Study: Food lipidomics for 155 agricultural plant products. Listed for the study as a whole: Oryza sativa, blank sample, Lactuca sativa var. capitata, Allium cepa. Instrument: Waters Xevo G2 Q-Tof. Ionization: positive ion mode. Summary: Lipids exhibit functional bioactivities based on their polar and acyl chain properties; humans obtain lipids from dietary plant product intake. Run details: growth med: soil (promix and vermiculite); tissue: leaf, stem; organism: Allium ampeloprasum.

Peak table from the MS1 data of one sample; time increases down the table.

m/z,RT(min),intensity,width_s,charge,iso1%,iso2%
900.8148,8.40,2.9e2,2,-,-,-
1193.0279,8.40,2.7e2,2,1,60,-
825.6835,8.41,1.1e3,5,-,-,-
1204.3351,8.41,7.1e2,3,-,-,-
1203.3596,8.41,6.1e2,6,-,-,-
1083.7401,8.41,4.5e2,3,-,-,-
764.7345,8.41,3.3e2,6,-,-,-
968.8251,8.41,3.2e2,2,-,-,-
170.1301,8.41,1.3e3,14,-,-,-
391.2821,8.41,1.2e3,3,-,-,-
708.7236,8.41,8.4e2,4,1,56,-
997.8771,8.41,7.3e2,3,-,-,-
834.7614,8.41,4.3e2,3,-,-,-
998.8647,8.41,4.2e2,1,-,-,-
118.0869,8.41,4.2e2,4,-,-,-
129.1021,8.41,3.8e2,7,-,-,-
851.5502,8.41,3.3e2,4,-,-,-
111.0957,8.41,3.0e2,4,-,-,-
1035.8834,8.42,1.3e3,5,-,-,-
1036.9073,8.42,1.1e3,2,-,-,-
893.5416,8.42,7.0e2,13,-,-,-
749.7609,8.42,4.5e2,5,-,-,-
851.8046,8.42,3.7e2,2,-,-,-
895.5538,8.42,3.2e2,13,-,-,-
967.8697,8.42,2.9e2,4,-,-,-
886.7901,8.42,1.2e3,6,1,54,-
826.6960,8.42,9.8e2,3,-,-,-
887.7622,8.42,5.7e2,4,-,-,-
1037.8608,8.42,4.3e2,2,-,-,-
751.6289,8.42,2.8e2,2,-,-,-
537.4431,8.43,1.4e3,9,-,-,-
976.8361,8.43,6.9e2,3,-,-,-
972.8797,8.43,4.2e2,5,-,-,-
691.7028,8.43,4.0e2,5,-,-,-
692.6792,8.43,3.7e2,3,-,-,-
691.5014,8.43,3.5e2,4,-,-,-
758.5653,8.44,8.9e2,17,-,-,-
893.5244,8.44,4.6e2,4,-,-,-
854.7182,8.45,1.1e3,3,-,-,-
810.7773,8.45,5.8e2,5,-,-,-
912.8030,8.45,4.0e2,9,-,-,-
852.7783,8.45,3.8e2,8,-,-,-
869.7014,8.46,9.0e2,4,1,64,28
645.6536,8.46,4.2e2,3,-,-,-
750.6321,8.46,3.1e2,3,-,-,-
918.8179,8.47,6.2e2,6,-,-,-
964.8535,8.47,5.8e2,5,-,-,-
870.7260,8.47,4.1e2,4,-,-,-
811.7388,8.47,3.6e2,5,-,-,-
756.5568,8.47,3.1e2,6,-,-,-
948.7889,8.48,8.3e2,6,-,-,-
714.5007,8.48,7.6e2,7,-,-,-
926.8005,8.48,5.3e2,5,-,-,-
338.3449,8.49,3.7e2,11,-,-,-
872.5741,8.50,1.1e3,3,-,-,-
879.7419,8.50,7.1e2,6,1,89,-
888.8160,8.50,4.4e2,5,-,-,-
851.5819,8.50,3.9e2,5,-,-,-
691.5228,8.50,3.3e2,5,-,-,-
853.5809,8.50,3.0e2,5,-,-,-
906.8086,8.50,2.9e2,6,-,-,-
391.2862,8.52,1.2e3,4,1,38,-
878.8057,8.52,4.4e2,4,-,-,-
111.0913,8.52,3.7e2,5,-,-,-
896.7085,8.52,2.9e2,7,-,-,-
767.6519,8.52,2.8e2,5,-,-,-
851.7958,8.53,7.8e2,4,-,-,-
786.5972,8.53,3.4e2,2,-,-,-
810.7552,8.54,1.4e3,9,-,-,-
948.7720,8.54,5.6e2,4,-,-,-
918.8050,8.54,4.4e2,2,-,-,-
167.0364,8.54,3.5e2,6,-,-,-
241.2025,8.54,2.8e2,5,-,-,-
171.1535,8.55,8.7e2,2,-,-,-
149.9325,8.55,8.4e2,9,-,-,-
803.7410,8.55,6.1e2,5,-,-,-
694.6991,8.55,5.2e2,3,-,-,-
944.8332,8.55,4.2e2,4,-,-,-
945.8581,8.55,2.7e2,4,-,-,-
837.7647,8.56,8.3e2,7,-,-,-
834.7130,8.56,6.1e2,6,-,-,-
717.5154,8.56,4.2e2,5,-,-,-
941.8139,8.58,1.3e3,5,-,-,-
391.2786,8.58,1.2e3,12,-,-,-
921.7702,8.58,3.3e2,2,-,-,-
1004.7870,8.59,6.6e2,2,-,-,-
835.7102,8.59,5.4e2,4,-,-,-
982.8930,8.59,4.4e2,4,-,-,-
689.4870,8.59,3.9e2,3,-,-,-
369.3530,8.60,1.1e3,6,1,34,-
906.7697,8.60,5.4e2,6,-,-,-
916.8372,8.60,4.0e2,6,-,-,-
914.8161,8.60,3.4e2,9,-,-,-
1035.8888,8.61,1.4e3,5,1,94,-
836.7704,8.61,1.2e3,8,-,-,-
960.8384,8.61,7.2e2,7,-,-,-
759.5618,8.61,4.4e2,8,-,-,-
167.0325,8.61,3.4e2,5,-,-,-
692.6014,8.61,2.9e2,3,-,-,-
708.7291,8.61,1.3e3,6,-,-,-
758.5568,8.61,5.1e2,4,-,-,-
921.7245,8.61,4.8e2,2,-,-,-
691.6979,8.61,4.4e2,7,-,-,-
716.5190,8.61,2.9e2,4,-,-,-
996.8606,8.62,9.4e2,6,-,-,-
903.8160,8.62,8.6e2,9,-,-,-
691.5279,8.62,2.8e2,4,-,-,-
825.7700,8.63,3.1e2,6,-,-,-
893.5433,8.64,6.3e2,2,-,-,-
876.8074,8.64,6.2e2,2,-,-,-
837.7814,8.64,5.7e2,5,-,-,-
279.1555,8.64,4.5e2,5,-,-,-
848.7588,8.64,3.2e2,3,-,-,-
709.7254,8.65,7.1e2,5,-,-,-
943.8485,8.65,5.1e2,4,-,-,-
758.5832,8.65,4.4e2,5,-,-,-
338.3380,8.65,4.3e2,5,-,-,-
149.9308,8.66,1.2e3,3,-,-,-
864.7930,8.66,6.5e2,4,-,-,-
779.4881,8.66,4.8e2,3,-,-,-
762.7037,8.66,3.3e2,3,-,-,-
149.0225,8.67,8.7e2,32,-,-,-
940.8400,8.67,4.8e2,2,-,-,-
968.8182,8.67,4.1e2,3,-,-,-
873.6044,8.67,3.3e2,5,-,-,-
871.5749,8.67,1.3e3,9,-,-,-
824.7824,8.67,1.2e3,4,-,-,-
690.5137,8.67,1.0e3,6,-,-,-
171.1457,8.67,5.4e2,8,-,-,-
118.0828,8.67,3.0e2,2,-,-,-
802.7546,8.67,5.7e2,1,-,-,-
538.4244,8.67,4.9e2,1,-,-,-
712.4922,8.67,4.0e2,10,-,-,-
942.8034,8.67,3.8e2,2,-,-,-
593.5682,8.67,3.7e2,2,-,-,-
753.7090,8.67,3.0e2,3,-,-,-
1221.0536,8.67,3.0e2,2,-,-,-
998.9675,8.67,2.8e2,4,-,-,-
713.6723,8.68,7.3e2,5,-,-,-
903.8029,8.68,6.5e2,2,-,-,-
996.8779,8.68,5.7e2,2,-,-,-
411.3869,8.68,4.0e2,3,-,-,-
783.5668,8.68,3.9e2,7,-,-,-
129.1025,8.68,3.4e2,12,-,-,-
850.8045,8.68,3.0e2,2,-,-,-
149.0241,8.68,8.2e2,7,-,-,-
893.5254,8.68,6.1e2,4,-,-,-
966.8421,8.68,5.4e2,2,-,-,-
793.5201,8.68,3.6e2,1,-,-,-
695.4533,8.68,3.4e2,4,1,26,-
713.7121,8.68,3.1e2,3,-,-,-
895.5283,8.68,2.7e2,5,-,-,-
758.5702,8.69,6.2e2,10,-,-,-
575.5115,8.69,2.9e2,5,-,-,-
862.7925,8.70,1.0e3,10,-,-,-
782.5996,8.70,3.4e2,3,-,-,-
149.9282,8.70,7.9e2,5,-,-,-
893.5441,8.70,7.0e2,4,-,-,-
1035.9008,8.70,5.0e2,1,-,-,-
709.5874,8.70,3.7e2,3,-,-,-
392.2866,8.70,3.7e2,2,-,-,-
802.7462,8.71,1.3e3,5,1,55,-
872.5820,8.71,1.0e3,14,-,-,-
825.7865,8.71,8.3e2,3,-,-,-
1039.7086,8.71,7.9e2,6,-,-,-
784.5638,8.71,4.9e2,3,-,-,-
167.0337,8.71,4.8e2,6,-,-,-
746.6823,8.71,4.5e2,4,-,-,-
427.3738,8.71,3.3e2,1,-,-,-
892.5276,8.71,3.1e2,4,-,-,-
956.7996,8.71,3.0e2,2,-,-,-
688.5014,8.71,5.6e2,4,-,-,-
191.1789,8.71,3.5e2,4,-,-,-
782.5714,8.72,7.2e2,12,-,-,-
1021.8755,8.72,6.4e2,4,-,-,-
851.7234,8.72,4.4e2,2,-,-,-
864.8025,8.72,4.3e2,7,-,-,-
766.6721,8.72,4.2e2,4,-,-,-
279.1551,8.72,3.6e2,4,-,-,-
118.0873,8.72,3.1e2,7,-,-,-
1041.7157,8.73,1.3e3,6,1,68,-
953.8430,8.73,9.2e2,7,1,30,-
1054.7146,8.73,4.7e2,4,-,-,-
149.9311,8.74,1.2e3,17,-,-,-
1040.7022,8.74,9.3e2,5,-,-,-
713.6871,8.74,5.1e2,3,-,-,-
700.6996,8.74,3.3e2,6,-,-,-
537.4631,8.76,2.8e2,5,-,-,-
892.8310,8.77,1.2e3,4,1,41,-
894.5236,8.77,8.7e2,4,-,-,-
714.5036,8.77,5.7e2,8,1,54,-
678.5958,8.77,4.8e2,5,-,-,-
1066.9270,8.77,4.6e2,5,-,-,-
985.7621,8.77,4.5e2,4,-,-,-
1008.8409,8.77,3.7e2,4,-,-,-
536.4441,8.78,1.2e3,7,-,-,-
926.8455,8.78,1.1e3,4,-,-,-
851.7181,8.78,1.0e3,4,-,-,-
893.5567,8.78,5.7e2,9,-,-,-
1034.8865,8.78,3.8e2,4,1,88,-
